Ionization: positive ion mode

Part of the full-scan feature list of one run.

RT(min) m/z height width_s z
6.31 763.258 2.3e4 3 2
6.31 499.586 2.2e4 2 -
6.31 289.177 2.1e4 5 2
6.31 599.689 1.8e4 2 -
6.31 502.210 1.8e4 1 -
6.31 771.965 1.7e4 3 2
6.31 992.241 1.6e4 2 -
6.31 516.047 1.4e4 3 -
6.31 992.105 1.2e4 2 -
6.31 772.955 1.2e4 3 2
6.31 992.402 9.4e3 2 -
6.31 796.971 8.8e3 4 -
6.31 275.637 8.3e3 4 -
6.31 641.367 7.9e3 4 -
6.31 148.532 7.8e3 5 -
6.31 159.947 7.5e3 5 -
6.31 140.543 6.9e3 5 -
6.31 564.770 6.8e3 4 -
6.31 296.057 6.4e3 5 -
6.31 298.145 6.0e3 4 -
6.31 314.031 5.9e3 5 -
6.31 685.395 5.8e3 4 -
6.31 516.647 5.3e3 4 3
6.31 200.974 4.6e3 5 -
6.31 161.980 4.1e3 4 -
6.31 218.983 4.0e3 5 -
6.31 872.866 3.2e3 2 -
6.31 567.266 3.1e3 4 -
6.31 774.955 3.0e3 3 -
6.32 258.643 1.9e4 5 -
6.32 521.638 1.5e4 3 3
6.32 797.476 1.5e4 4 -
6.32 534.790 1.4e4 4 -
6.32 374.188 1.3e4 6 2
6.32 543.776 5.1e3 3 -
6.32 552.264 4.8e3 3 -
6.32 783.965 4.6e3 4 -
6.32 326.111 4.4e3 5 -
6.32 361.517 3.9e3 4 -
6.32 782.950 3.3e3 3 2
6.32 844.944 3.2e3 4 2
6.32 177.957 1.9e4 5 -
6.32 502.345 9.0e3 6 -
6.32 603.411 7.2e3 5 -
6.32 564.777 6.3e3 3 -
6.32 295.642 3.9e3 4 -
6.32 357.860 3.8e3 4 -
6.32 567.275 3.7e3 3 -
6.32 295.194 3.2e3 5 -
6.33 565.783 1.3e4 5 -
6.33 557.290 8.1e3 5 -
6.33 784.967 5.0e3 4 2
6.33 783.955 4.9e3 3 -
6.33 317.612 3.6e3 7 -
6.33 648.465 3.3e3 4 -
6.33 557.798 1.6e4 5 1
6.33 805.462 1.1e4 5 2
6.33 767.481 7.4e3 5 -
6.34 788.985 1.0e4 5 2
6.34 798.482 6.9e3 5 -
6.34 768.506 6.7e3 3 2
6.34 435.309 4.8e3 4 2
6.34 240.099 1.6e4 6 -
6.34 559.384 1.1e4 5 -
6.34 778.986 1.1e4 2 2
6.34 595.272 1.0e4 2 -
6.34 318.117 9.1e3 7 -
6.34 365.201 7.3e3 3 3
6.34 553.792 7.1e3 4 2
6.34 310.629 5.3e3 4 -
6.34 664.251 4.2e3 2 -
6.34 296.621 4.0e3 6 -
6.34 319.608 3.9e3 5 -
6.34 311.622 3.5e3 3 -
6.35 332.332 2.1e4 3 1
6.35 301.636 1.7e4 7 2
6.35 539.315 7.3e3 2 2
6.35 520.835 6.5e3 3 -
6.35 810.481 5.3e3 3 2
6.35 619.257 4.3e3 4 1
6.35 570.805 3.7e3 3 -
6.35 818.468 3.6e3 2 2
6.35 318.616 9.1e3 7 -
6.35 402.356 7.1e3 4 -
6.35 485.263 5.1e3 3 -
6.35 665.261 5.0e3 3 -
6.35 304.613 3.5e3 5 -
6.35 578.276 3.4e3 3 -
6.35 273.670 3.3e3 4 -
6.36 603.295 1.9e4 3 -
6.36 629.317 4.5e3 3 -
6.36 596.269 4.5e3 4 -
6.36 541.325 4.2e3 3 2
6.36 400.546 3.6e3 2 -
6.36 323.134 3.1e3 2 -
6.36 555.291 1.2e4 5 1
6.36 560.412 1.2e4 4 1
6.36 611.249 9.6e3 5 -
6.36 299.167 6.8e3 3 -
6.36 604.437 5.8e3 6 -
6.36 553.313 5.1e3 5 -
6.36 532.619 4.9e3 3 -
6.36 664.242 3.9e3 7 -
6.36 648.461 3.1e3 5 -
6.37 516.386 2.0e4 3 1
6.37 306.132 8.5e3 3 -
6.37 488.586 4.3e3 3 -
6.37 437.202 6.5e3 4 -
6.37 315.179 4.4e3 3 -
6.37 612.345 3.3e3 4 -
6.38 271.154 9.1e3 5 -
6.38 509.286 5.5e3 5 -
6.38 465.261 5.5e3 4 -
6.38 356.278 5.0e3 5 1
6.38 167.547 3.4e3 5 -
6.38 377.207 3.3e3 4 -
6.38 383.279 2.3e4 4 -
6.38 384.308 1.2e4 5 1
6.38 227.124 3.4e3 2 -
6.38 405.467 3.0e3 3 -
6.39 142.977 1.9e4 6 -
6.39 570.341 6.2e3 3 -
6.39 239.966 5.3e3 5 -
6.39 134.117 3.8e3 6 -
6.39 237.002 3.4e3 5 -
6.39 317.209 1.3e4 4 -
6.39 255.945 6.9e3 5 -
6.39 128.019 5.1e3 6 -
6.39 139.017 3.7e3 6 -
6.39 217.104 3.6e3 6 -
6.39 282.903 3.0e3 4 -
6.40 84.960 2.1e4 5 -
6.40 81.522 2.0e4 7 -
6.40 110.009 1.2e4 5 -
6.40 143.996 1.1e4 5 -
6.40 123.040 9.5e3 7 -
6.40 547.235 8.0e3 4 -
6.40 61.008 7.0e3 8 -
6.40 99.513 5.3e3 6 -
6.40 151.034 4.4e3 6 -
6.40 303.229 4.4e3 4 -
6.40 232.927 3.5e3 3 -
6.40 231.907 3.3e3 2 -
6.40 149.082 3.2e3 5 -
6.40 160.987 3.2e3 4 -
6.40 473.266 1.4e4 3 1
6.40 337.273 1.2e4 4 1
6.40 167.013 9.4e3 6 -
6.40 82.014 4.7e3 6 -
6.40 158.961 4.6e3 6 -
6.40 198.939 3.9e3 5 -
6.40 337.102 3.7e3 3 -
6.41 112.978 7.7e3 7 -
6.41 531.269 7.1e3 3 -
6.41 626.384 6.4e3 4 -
6.41 156.041 5.2e3 8 -
6.41 125.084 4.4e3 6 -
6.41 229.139 3.2e3 6 -
6.42 599.283 1.2e4 3 1
6.42 572.368 5.1e3 4 1
6.42 313.154 1.7e4 3 1
6.42 284.330 8.8e3 3 -
6.42 316.229 3.8e3 4 -
6.43 278.607 8.6e3 3 -
6.43 507.296 7.0e3 5 2
6.43 586.241 4.2e3 3 -
6.43 287.609 3.3e3 3 -
6.43 279.092 1.1e4 7 -
6.43 536.231 8.7e3 3 -
6.43 301.609 7.7e3 3 2
6.43 538.224 3.4e3 3 -
6.43 548.266 3.0e3 3 -
6.44 251.642 1.6e4 2 2
6.44 480.817 1.5e4 2 1
6.44 498.229 1.4e4 4 -
6.44 457.201 1.4e4 2 -
6.44 372.347 8.5e3 3 1
6.44 510.354 6.1e3 3 -
6.44 252.643 3.8e3 3 -
6.44 251.645 1.7e4 4 2
6.44 539.280 1.3e4 3 2
6.44 308.295 1.1e4 4 1
6.44 531.289 8.5e3 2 -
6.44 644.262 7.1e3 7 -
6.44 645.280 4.7e3 8 -
6.44 323.633 4.0e3 3 -
6.44 959.602 3.6e3 3 1
6.45 544.762 1.6e4 5 -
6.45 331.126 7.6e3 9 -
6.45 422.301 4.2e3 4 -
6.45 512.315 1.5e4 3 2
6.45 314.642 1.2e4 10 2
6.45 612.320 5.8e3 9 -
6.45 791.969 5.1e3 4 2
6.45 497.755 4.6e3 5 -
6.45 419.252 3.8e3 7 -
6.46 955.543 1.6e4 3 1
6.46 486.267 1.5e4 5 -
6.46 590.332 1.3e4 5 1
6.46 757.919 6.7e3 3 2
